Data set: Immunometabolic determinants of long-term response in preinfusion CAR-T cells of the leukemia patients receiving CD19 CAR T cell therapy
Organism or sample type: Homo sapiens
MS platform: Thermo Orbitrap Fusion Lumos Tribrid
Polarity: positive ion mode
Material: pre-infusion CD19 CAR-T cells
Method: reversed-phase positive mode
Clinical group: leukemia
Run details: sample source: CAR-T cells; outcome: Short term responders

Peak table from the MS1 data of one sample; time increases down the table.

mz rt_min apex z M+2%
135.079 7.55 1.9e5 - -
167.093 7.55 1.9e5 - -
161.082 7.55 1.9e5 - -
152.082 7.55 1.8e5 - -
120.056 7.55 1.5e5 - -
131.118 7.56 1.2e6 - -
128.118 7.56 8.0e5 - -
113.107 7.56 7.3e5 - -
127.087 7.56 7.1e5 - -
112.087 7.56 6.0e5 - -
115.086 7.56 5.4e5 - -
129.102 7.56 5.3e5 - -
151.098 7.56 4.8e5 - -
130.097 7.56 3.3e5 - -
131.081 7.56 3.3e5 - -
150.103 7.56 2.7e5 - -
165.113 7.56 2.7e5 - -
142.097 7.56 2.3e5 - -
152.118 7.56 2.3e5 - -
154.098 7.56 2.2e5 - -
140.118 7.56 2.2e5 - -
169.145 7.56 1.9e5 - -
225.196 7.56 1.9e5 - -
154.134 7.56 1.5e5 - -
194.140 7.56 1.5e5 - -
158.961 7.57 8.8e5 - -
253.180 7.57 1.8e5 - -
113.964 7.58 8.2e5 - -
776.580 7.59 8.5e5 1 -
792.573 7.59 3.7e5 - -
286.256 7.59 3.2e5 - -
650.440 7.59 2.7e5 - -
802.595 7.59 2.5e5 1 -
748.549 7.59 2.3e5 - -
192.124 7.59 1.4e5 - -
138.102 7.60 3.3e5 - -
109.076 7.60 2.1e5 - -
114.102 7.60 1.5e5 - -
128.951 7.61 2.3e5 - -
123.080 7.61 2.2e5 - -
